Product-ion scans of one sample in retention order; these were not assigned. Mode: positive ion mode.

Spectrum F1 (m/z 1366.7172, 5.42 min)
ProductMz, Relative
81.070, 3
83.050, 8
87.045, 3
89.060, 18
109.065, 3
111.044, 14
127.075, 5
129.055, 6
133.086, 10
137.060, 8
155.070, 100
156.073, 7
173.081, 34
181.086, 6
199.096, 9
217.107, 28
261.133, 12
305.159, 4
389.181, 7
433.207, 9
477.232, 6
649.310, 3

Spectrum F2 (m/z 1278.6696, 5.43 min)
ProductMz, Relative
83.050, 7
89.060, 15
109.065, 4
111.044, 15
113.060, 3
127.075, 4
129.055, 6
133.086, 8
137.060, 7
155.070, 100
156.073, 8
173.081, 33
181.086, 5
199.096, 7
217.107, 28
218.110, 3
261.133, 12
305.159, 3
389.180, 7
433.206, 8
477.232, 4
649.306, 3

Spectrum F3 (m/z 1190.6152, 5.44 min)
ProductMz, Relative
83.050, 7
89.060, 13
109.065, 3
111.044, 15
113.060, 2
127.075, 4
129.055, 6
133.086, 7
137.060, 6
155.070, 100
156.073, 8
173.081, 35
174.084, 3
181.086, 4
199.096, 6
217.107, 29
218.110, 3
261.133, 10
389.180, 7
433.206, 9
477.232, 3
649.305, 3

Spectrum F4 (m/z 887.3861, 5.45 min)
ProductMz, Relative
155.072, 1
887.387, 100

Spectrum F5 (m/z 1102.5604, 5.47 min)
ProductMz, Relative
83.050, 6
89.060, 9
109.065, 3
111.044, 16
127.075, 5
129.055, 5
133.086, 3
137.060, 5
155.070, 100
156.073, 8
173.081, 33
181.085, 3
199.096, 5
217.107, 27
218.110, 3
261.133, 9
389.180, 7
433.206, 8
477.232, 3
649.304, 3
1085.534, 4
1086.540, 3

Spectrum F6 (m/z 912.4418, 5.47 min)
ProductMz, Relative
83.050, 6
101.060, 2
111.044, 14
127.075, 4
129.055, 5
155.070, 100
156.073, 13
157.075, 2
173.081, 24
174.084, 3
199.096, 3
217.107, 27
218.110, 5
261.133, 4
345.154, 2
389.180, 6
433.206, 8
434.210, 3
821.379, 3
865.405, 21
866.408, 14
867.411, 4

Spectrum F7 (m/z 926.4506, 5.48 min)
ProductMz, Relative
83.050, 6
101.060, 2
111.044, 13
127.075, 4
129.055, 5
155.070, 100
156.073, 10
173.081, 26
174.084, 2
199.096, 3
217.107, 25
218.110, 3
261.133, 6
389.180, 6
433.206, 7
434.209, 2
477.232, 2
865.405, 5
866.408, 4
909.431, 14
910.434, 8

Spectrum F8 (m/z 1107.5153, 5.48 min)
ProductMz, Relative
155.070, 2
156.076, 1
173.083, 1
200.240, 1
217.111, 1
242.284, 2
459.225, 1
675.335, 1
891.441, 1
1107.517, 100

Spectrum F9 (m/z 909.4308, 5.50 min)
ProductMz, Relative
83.050, 7
101.060, 2
111.044, 16
113.060, 2
127.075, 5
129.055, 4
137.060, 2
155.070, 100
156.073, 8
173.081, 26
174.084, 2
199.096, 3
217.107, 24
218.110, 3
261.133, 6
389.180, 6
433.206, 8
477.232, 3
865.404, 4
909.431, 7

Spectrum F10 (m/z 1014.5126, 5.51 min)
ProductMz, Relative
83.050, 5
89.060, 6
111.044, 13
127.075, 4
129.055, 5
133.086, 2
137.060, 4
155.070, 100
156.073, 9
173.081, 34
174.084, 3
199.096, 5
217.107, 31
218.110, 3
261.133, 8
345.153, 2
389.180, 9
433.206, 9
477.232, 2
649.306, 3
997.483, 12
998.486, 7

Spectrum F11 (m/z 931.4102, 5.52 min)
ProductMz, Relative
111.044, 1
155.070, 6
156.073, 1
173.081, 2
174.087, 1
217.107, 2
218.110, 1
219.076, 2
261.138, 1
433.216, 1
434.219, 1
931.413, 100

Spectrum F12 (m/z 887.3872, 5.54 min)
ProductMz, Relative
155.072, 1
887.387, 100

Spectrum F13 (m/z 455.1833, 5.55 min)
ProductMz, Relative
83.050, 2
83.086, 1
89.060, 1
100.052, 1
101.060, 1
111.044, 6
127.075, 1
129.055, 2
130.159, 1
155.070, 18
156.074, 2
173.081, 6
174.084, 1
199.096, 1
208.102, 4
217.107, 4
255.072, 1
259.075, 1
261.102, 1
261.133, 2
316.150, 1
455.188, 100

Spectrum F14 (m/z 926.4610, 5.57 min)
ProductMz, Relative
83.050, 6
101.060, 3
111.044, 16
127.075, 4
129.055, 6
137.060, 2
155.070, 100
156.073, 7
173.081, 30
199.096, 5
217.107, 29
218.110, 3
261.133, 7
389.180, 7
401.180, 3
433.206, 12
477.232, 3
649.305, 3
865.405, 5
866.409, 2
909.431, 11
910.435, 7

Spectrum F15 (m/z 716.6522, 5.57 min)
ProductMz, Relative
83.050, 9
89.061, 20
101.061, 4
103.076, 36
111.046, 24
123.082, 8
127.077, 8
129.056, 7
133.088, 9
147.103, 7
149.071, 22
155.070, 100
156.076, 12
173.081, 39
193.099, 7
199.099, 7
217.110, 29
219.076, 17
261.137, 8
268.983, 11
270.318, 6
389.184, 4

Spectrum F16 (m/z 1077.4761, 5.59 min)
ProductMz, Relative
83.050, 6
111.044, 21
129.055, 7
149.071, 28
155.070, 100
156.073, 8
173.081, 25
175.050, 5
175.087, 6
193.097, 25
213.102, 5
217.107, 32
219.076, 33
231.112, 6
241.097, 7
259.107, 31
261.133, 7
303.133, 8
365.170, 24
433.206, 13
581.270, 8
1077.473, 8

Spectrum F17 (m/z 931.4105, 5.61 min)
ProductMz, Relative
83.050, 1
111.044, 3
129.056, 1
155.070, 16
156.073, 3
173.081, 5
217.107, 5
218.114, 2
219.076, 4
220.083, 1
261.138, 2
270.320, 1
434.220, 1
455.194, 1
473.208, 1
499.225, 1
671.299, 2
689.313, 2
690.308, 1
697.315, 1
715.327, 1
931.413, 100

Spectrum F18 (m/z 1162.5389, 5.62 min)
ProductMz, Relative
83.050, 6
111.044, 15
127.075, 4
129.055, 5
155.070, 100
156.073, 7
173.081, 27
217.107, 33
218.110, 3
219.076, 34
220.079, 4
261.133, 7
263.102, 4
281.113, 5
325.138, 4
389.180, 7
433.206, 14
435.174, 5
649.306, 8
865.403, 4
1145.510, 5
1146.515, 3

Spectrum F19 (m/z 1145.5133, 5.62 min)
ProductMz, Relative
83.050, 7
107.070, 3
111.044, 15
127.075, 4
129.055, 6
155.070, 100
156.074, 7
173.081, 27
199.096, 4
217.107, 32
218.110, 4
219.076, 33
220.080, 3
261.133, 7
263.102, 4
281.113, 4
325.139, 4
389.180, 6
433.206, 14
434.209, 3
435.174, 4
649.305, 6

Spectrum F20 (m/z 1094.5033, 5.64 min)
ProductMz, Relative
111.044, 20
129.055, 7
149.071, 31
155.070, 100
156.073, 8
173.081, 32
175.087, 8
193.097, 27
213.102, 7
217.107, 37
219.076, 36
231.112, 7
241.097, 7
259.107, 37
261.133, 7
303.134, 8
323.113, 9
365.170, 23
433.206, 15
581.270, 7
1077.475, 20
1078.478, 15

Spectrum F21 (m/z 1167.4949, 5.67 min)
ProductMz, Relative
75.025, 1
87.046, 1
103.077, 1
118.984, 1
155.071, 5
173.082, 1
197.995, 1
237.169, 1
251.083, 1
273.069, 1
343.685, 1
462.080, 1
724.027, 1
975.453, 1
1123.520, 1
1124.541, 1
1167.492, 100

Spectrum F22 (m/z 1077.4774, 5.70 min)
ProductMz, Relative
103.076, 6
111.046, 19
149.071, 33
155.070, 100
156.076, 8
173.081, 30
175.050, 7
175.087, 9
193.097, 23
213.105, 9
217.107, 35
219.076, 35
231.112, 7
241.097, 7
259.107, 38
261.133, 8
303.135, 9
323.113, 10
365.171, 23
433.206, 17
581.270, 7
1077.477, 11

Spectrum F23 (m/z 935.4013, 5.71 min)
ProductMz, Relative
83.050, 1
89.061, 1
103.077, 2
111.045, 2
149.073, 1
155.070, 10
156.074, 1
173.081, 2
217.110, 2
219.079, 1
473.210, 1
891.416, 2
892.415, 1
935.398, 100

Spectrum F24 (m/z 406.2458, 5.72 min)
ProductMz, Relative
83.050, 4
85.065, 6
111.044, 6
127.075, 4
129.055, 2
129.091, 55
130.094, 5
155.070, 100
156.073, 9
173.081, 7
217.107, 12
301.164, 4
345.190, 53
346.194, 12
389.180, 16
390.183, 4

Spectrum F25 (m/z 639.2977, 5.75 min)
ProductMz, Relative
83.050, 3
89.060, 4
100.052, 3
101.060, 2
103.076, 3
111.044, 7
127.076, 1
129.055, 3
133.086, 2
155.070, 25
156.074, 3
173.081, 12
200.104, 4
200.237, 1
208.102, 5
217.107, 8
219.080, 2
261.133, 3
270.315, 3
308.153, 3
389.180, 2
639.298, 100

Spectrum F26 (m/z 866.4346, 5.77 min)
ProductMz, Relative
83.050, 7
101.060, 4
111.044, 22
127.075, 4
129.055, 8
155.070, 100
156.073, 10
173.081, 43
174.084, 4
183.101, 2
199.096, 3
217.107, 31
218.110, 4
227.127, 4
245.138, 2
261.133, 3
345.154, 4
389.180, 10
390.183, 2
433.206, 6
849.410, 16
850.412, 10

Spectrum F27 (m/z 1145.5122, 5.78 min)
ProductMz, Relative
83.050, 7
111.044, 16
127.075, 4
129.055, 7
155.070, 100
156.073, 8
173.081, 27
199.096, 4
217.107, 33
218.110, 4
219.076, 36
220.079, 4
261.133, 7
263.102, 4
281.112, 5
325.139, 6
389.180, 6
433.206, 14
434.209, 3
435.174, 5
649.305, 7
865.404, 3

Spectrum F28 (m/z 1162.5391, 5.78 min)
ProductMz, Relative
83.050, 6
111.044, 16
129.055, 6
155.070, 100
156.073, 8
173.081, 28
199.096, 4
217.107, 36
218.110, 4
219.076, 38
220.079, 4
261.133, 8
263.102, 4
281.113, 6
325.139, 7
389.180, 7
433.206, 16
434.210, 4
435.174, 6
649.306, 9
865.405, 5
1145.511, 4

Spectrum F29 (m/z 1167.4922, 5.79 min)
ProductMz, Relative
155.070, 3
156.076, 1
173.083, 1
219.078, 1
405.169, 1
473.201, 1
475.214, 1
543.254, 1
594.245, 1
689.307, 1
975.456, 1
993.464, 1
1123.508, 2
1124.510, 1
1167.493, 100

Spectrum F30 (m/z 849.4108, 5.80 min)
ProductMz, Relative
83.050, 8
101.060, 5
111.044, 25
127.075, 4
129.055, 9
155.070, 100
156.074, 9
173.081, 46
174.084, 4
183.101, 3
199.096, 3
217.107, 31
218.110, 4
227.127, 5
245.138, 3
261.133, 3
345.154, 4
389.180, 13
390.184, 3
433.206, 6
605.279, 2
849.410, 12

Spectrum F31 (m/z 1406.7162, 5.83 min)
ProductMz, Relative
83.050, 7
89.060, 9
101.060, 2
109.065, 3
111.044, 15
113.060, 2
127.075, 5
129.055, 6
133.086, 5
137.060, 6
155.070, 100
156.073, 6
173.081, 32
181.086, 4
199.096, 7
217.107, 28
261.133, 9
345.154, 2
389.180, 8
433.206, 8
477.233, 3
649.305, 3

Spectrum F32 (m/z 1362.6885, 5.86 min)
ProductMz, Relative
83.050, 7
89.060, 8
109.065, 3
111.044, 15
113.060, 2
127.075, 5
129.055, 6
133.086, 4
137.060, 5
155.070, 100
156.073, 7
173.081, 31
181.085, 3
199.096, 6
217.107, 27
218.110, 3
261.133, 8
345.154, 2
389.180, 7
433.206, 8
477.232, 3
649.305, 3

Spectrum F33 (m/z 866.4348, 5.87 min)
ProductMz, Relative
83.050, 6
101.060, 5
111.044, 19
127.075, 3
129.055, 8
155.070, 100
156.073, 11
173.081, 42
174.084, 4
183.102, 2
199.096, 3
217.107, 32
218.110, 4
227.127, 3
261.133, 3
345.154, 4
389.180, 11
390.183, 3
433.206, 8
434.210, 2
849.410, 22
850.413, 11

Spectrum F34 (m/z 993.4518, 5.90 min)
ProductMz, Relative
83.050, 7
101.060, 3
111.044, 15
113.060, 2
127.075, 4
129.055, 7
155.070, 100
156.073, 8
173.081, 45
174.084, 4
199.096, 3
217.107, 32
218.110, 4
261.133, 2
345.154, 5
389.180, 15
390.183, 3
433.206, 6
561.253, 2
605.280, 5
993.449, 6

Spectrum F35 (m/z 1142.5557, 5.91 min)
ProductMz, Relative
83.050, 6
101.060, 2
111.044, 14
127.075, 4
129.055, 6
137.060, 2
155.070, 100
156.073, 8
173.081, 26
174.084, 2
199.096, 3
217.107, 27
218.110, 3
261.133, 6
389.180, 7
433.206, 8
649.306, 3
1081.505, 3
1082.512, 2
1125.531, 8
1126.535, 6

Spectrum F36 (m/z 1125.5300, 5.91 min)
ProductMz, Relative
83.050, 7
101.060, 2
111.044, 14
113.060, 2
127.075, 4
129.055, 6
155.070, 100
156.073, 8
173.081, 24
199.096, 3
217.107, 24
218.110, 2
261.133, 6
389.180, 6
433.206, 8
477.232, 2
649.306, 3
1081.503, 2
1125.531, 3

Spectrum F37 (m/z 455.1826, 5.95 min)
ProductMz, Relative
83.050, 2
89.060, 1
100.053, 1
101.060, 1
103.077, 1
111.044, 5
113.061, 1
123.081, 1
127.076, 1
129.055, 2
155.070, 13
156.074, 1
173.081, 5
174.087, 1
208.101, 3
217.107, 4
261.134, 1
316.151, 1
455.188, 100

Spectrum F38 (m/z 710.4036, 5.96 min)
ProductMz, Relative
87.045, 5
89.060, 10
103.076, 100
104.079, 5
111.044, 6
117.091, 4
133.086, 5
147.047, 6
147.101, 26
155.070, 31
169.035, 8
173.081, 11
183.050, 6
195.050, 29
196.054, 4
208.102, 4
217.107, 9
221.066, 10
223.063, 5
225.043, 13
237.079, 5
265.092, 5

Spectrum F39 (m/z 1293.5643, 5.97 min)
ProductMz, Relative
83.050, 7
111.044, 20
129.055, 7
149.071, 27
155.070, 100
156.076, 7
173.081, 26
175.050, 6
175.087, 6
193.097, 23
213.102, 6
217.107, 33
219.076, 30
231.113, 7
241.101, 6
259.107, 35
261.133, 7
303.133, 9
365.170, 24
389.180, 6
433.206, 14
581.272, 9

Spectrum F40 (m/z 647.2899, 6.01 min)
ProductMz, Relative
83.050, 7
89.060, 4
101.060, 3
103.076, 15
111.044, 17
113.060, 3
127.075, 5
129.055, 7
133.086, 2
147.101, 3
155.070, 100
156.073, 9
173.081, 27
174.084, 3
199.096, 3
217.107, 32
218.110, 4
261.133, 3
268.978, 3
389.180, 5
433.206, 4
605.280, 4

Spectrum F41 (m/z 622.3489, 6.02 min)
ProductMz, Relative
89.060, 8
95.016, 3
103.076, 100
104.079, 5
111.044, 6
133.086, 4
147.047, 5
147.101, 27
155.070, 30
169.034, 6
173.081, 12
183.050, 9
195.050, 27
196.050, 4
217.107, 13
221.066, 9
223.063, 4
225.042, 9
237.079, 6
265.092, 5
605.280, 9
606.282, 3

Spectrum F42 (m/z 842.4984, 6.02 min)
ProductMz, Relative
87.044, 5
89.060, 47
103.076, 78
104.079, 4
111.044, 5
117.091, 3
123.080, 10
133.086, 33
134.089, 3
147.101, 33
148.105, 3
155.070, 22
173.081, 8
177.112, 12
217.107, 8
219.076, 23
341.149, 3
397.212, 100
398.215, 27
441.238, 8
473.295, 16
474.299, 4

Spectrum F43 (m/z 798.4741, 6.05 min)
ProductMz, Relative
87.044, 4
89.060, 50
103.076, 90
104.079, 5
111.044, 6
123.080, 10
133.086, 37
147.101, 36
155.070, 22
173.081, 9
177.112, 14
217.107, 8
219.076, 21
220.079, 3
297.122, 3
341.149, 3
397.211, 100
398.215, 27
399.217, 3
429.269, 25
430.272, 6
441.238, 7

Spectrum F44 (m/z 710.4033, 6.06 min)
ProductMz, Relative
87.044, 3
89.060, 31
95.016, 4
103.076, 100
104.079, 6
111.044, 6
123.081, 5
133.086, 22
147.047, 7
147.101, 34
155.070, 27
173.081, 9
177.112, 7
208.102, 5
217.107, 9
219.076, 11
225.042, 4
237.078, 5
341.216, 25
342.220, 5
397.212, 48
398.215, 14

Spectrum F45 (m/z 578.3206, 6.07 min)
ProductMz, Relative
89.060, 7
95.016, 3
103.076, 100
104.079, 6
111.044, 4
133.088, 4
147.047, 3
147.101, 25
155.070, 10
169.034, 4
173.081, 4
183.050, 9
191.073, 3
195.050, 17
209.066, 4
217.107, 4
221.069, 6
225.043, 7
237.079, 8
255.090, 4
265.092, 3
268.982, 3

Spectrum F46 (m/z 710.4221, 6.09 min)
ProductMz, Relative
89.060, 50
103.076, 100
104.079, 5
111.044, 6
123.080, 11
133.086, 39
147.101, 43
148.105, 4
155.070, 24
173.081, 8
177.112, 14
208.102, 3
217.107, 7
219.076, 18
297.123, 3
297.191, 3
341.148, 3
341.216, 55
342.220, 11
397.211, 88
398.215, 25
441.238, 7

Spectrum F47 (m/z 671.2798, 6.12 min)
ProductMz, Relative
83.050, 10
89.060, 11
103.076, 26
111.044, 20
127.076, 6
129.055, 9
155.070, 100
156.074, 7
173.081, 24
200.237, 47
201.244, 9
208.102, 7
217.107, 24
219.077, 12
261.133, 6
301.161, 14
319.172, 32
320.178, 5
389.180, 5
433.206, 6
493.215, 46
494.217, 13

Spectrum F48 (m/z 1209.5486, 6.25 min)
ProductMz, Relative
83.050, 8
101.060, 3
111.044, 16
113.060, 3
127.075, 4
129.055, 6
155.070, 100
156.073, 9
173.081, 37
174.084, 3
199.096, 4
217.107, 28
218.110, 3
261.133, 2
345.154, 3
389.180, 11
390.184, 2
433.206, 6
605.279, 4
1209.552, 3

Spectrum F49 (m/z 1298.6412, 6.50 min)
ProductMz, Relative
83.050, 7
101.060, 3
111.044, 18
127.075, 4
129.055, 8
155.070, 100
156.073, 8
173.081, 36
174.084, 3
199.096, 3
217.107, 27
218.110, 3
227.128, 3
261.133, 3
345.154, 3
389.180, 9
433.206, 7
605.279, 3
649.306, 2
1281.608, 5
1282.613, 5

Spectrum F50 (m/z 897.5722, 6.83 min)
ProductMz, Relative
85.102, 17
87.045, 19
89.060, 77
103.076, 24
121.065, 12
131.070, 7
133.086, 50
147.081, 8
147.101, 5
149.071, 8
155.070, 22
165.091, 6
173.081, 7
175.085, 13
177.112, 13
193.097, 100
194.100, 11
217.107, 6
247.205, 22
291.231, 20
359.027, 7
897.567, 52

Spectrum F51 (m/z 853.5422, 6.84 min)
ProductMz, Relative
85.102, 17
87.045, 20
89.060, 74
103.076, 28
121.065, 13
131.070, 6
133.086, 47
147.081, 9
147.101, 6
149.071, 9
149.096, 4
155.070, 16
165.091, 5
173.081, 5
175.085, 12
177.112, 13
193.097, 100
194.100, 10
247.205, 22
291.231, 21
359.028, 10
853.541, 43

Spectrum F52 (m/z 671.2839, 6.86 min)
ProductMz, Relative
87.045, 1
89.060, 5
91.058, 1
95.016, 3
103.076, 24
104.079, 1
111.044, 1
117.091, 1
133.086, 3
145.068, 1
147.047, 2
147.102, 5
149.071, 1
155.070, 5
173.081, 1
217.107, 2
285.008, 3
303.018, 1
344.975, 1
359.028, 1
418.996, 1
671.287, 100

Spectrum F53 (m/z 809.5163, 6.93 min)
ProductMz, Relative
85.102, 17
87.045, 16
89.060, 75
103.076, 25
121.065, 15
131.070, 5
133.086, 48
147.080, 9
147.101, 6
149.071, 10
149.096, 4
155.070, 6
165.091, 8
175.085, 11
177.112, 14
193.097, 100
194.100, 12
247.205, 21
291.231, 21
292.235, 5
359.028, 8
809.514, 40

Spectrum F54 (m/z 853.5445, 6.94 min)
ProductMz, Relative
85.102, 17
87.045, 19
89.060, 85
103.076, 32
111.044, 14
121.065, 16
133.086, 53
147.080, 11
149.071, 9
155.070, 70
165.091, 9
173.081, 19
175.086, 13
177.112, 13
193.097, 100
194.100, 11
217.107, 15
237.123, 9
247.205, 23
291.231, 22
359.028, 10
853.541, 43

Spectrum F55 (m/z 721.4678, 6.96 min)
ProductMz, Relative
85.102, 19
87.045, 15
89.060, 83
103.076, 34
121.065, 21
131.070, 5
133.086, 57
147.081, 10
147.101, 7
149.071, 11
165.091, 14
175.085, 7
177.112, 18
193.097, 100
194.101, 11
209.117, 7
247.205, 22
291.231, 27
292.235, 6
447.258, 6
573.400, 7
721.463, 39

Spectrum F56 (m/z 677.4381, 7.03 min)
ProductMz, Relative
85.102, 21
87.044, 12
89.060, 88
103.076, 42
121.065, 32
133.086, 61
147.080, 9
147.101, 9
149.071, 11
165.091, 22
175.085, 6
177.112, 19
193.097, 100
194.100, 12
209.117, 10
247.205, 22
291.231, 27
292.234, 6
335.257, 5
403.232, 13
529.372, 9
677.436, 29

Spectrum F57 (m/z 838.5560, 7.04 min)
ProductMz, Relative
85.102, 51
87.044, 60
89.060, 100
103.076, 74
117.056, 15
121.065, 34
131.070, 21
133.086, 67
147.080, 24
147.103, 16
155.070, 37
161.081, 15
165.091, 19
175.097, 13
177.112, 20
205.107, 46
247.205, 59
291.231, 70
292.235, 15
359.028, 29
447.347, 12
838.551, 69

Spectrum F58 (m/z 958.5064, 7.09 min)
ProductMz, Relative
89.060, 8
103.076, 95
104.079, 4
111.044, 4
133.086, 5
147.047, 6
147.101, 21
155.070, 18
173.081, 5
217.107, 4
268.978, 6
283.030, 23
284.031, 6
285.009, 21
286.009, 6
297.046, 100
298.046, 27
299.044, 7
301.040, 7
303.019, 7
309.045, 4
341.072, 6

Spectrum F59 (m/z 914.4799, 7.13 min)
ProductMz, Relative
89.060, 8
103.076, 92
111.044, 7
133.086, 4
147.047, 5
147.101, 21
155.070, 32
173.081, 7
217.107, 9
268.977, 4
283.030, 21
284.030, 5
285.009, 20
285.045, 4
286.009, 5
297.046, 100
298.046, 26
299.043, 8
301.041, 7
303.018, 6
341.072, 7
914.477, 4

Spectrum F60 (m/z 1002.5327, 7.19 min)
ProductMz, Relative
89.060, 10
95.016, 5
103.076, 100
104.079, 5
111.044, 5
133.086, 5
147.047, 7
147.101, 23
155.070, 19
173.081, 6
268.978, 7
283.030, 25
284.030, 6
285.009, 26
286.010, 7
297.046, 96
298.046, 25
299.043, 6
301.040, 8
303.019, 8
309.045, 5
341.072, 6

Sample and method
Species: Homo sapiens
Mass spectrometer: Q Exactive
Preparation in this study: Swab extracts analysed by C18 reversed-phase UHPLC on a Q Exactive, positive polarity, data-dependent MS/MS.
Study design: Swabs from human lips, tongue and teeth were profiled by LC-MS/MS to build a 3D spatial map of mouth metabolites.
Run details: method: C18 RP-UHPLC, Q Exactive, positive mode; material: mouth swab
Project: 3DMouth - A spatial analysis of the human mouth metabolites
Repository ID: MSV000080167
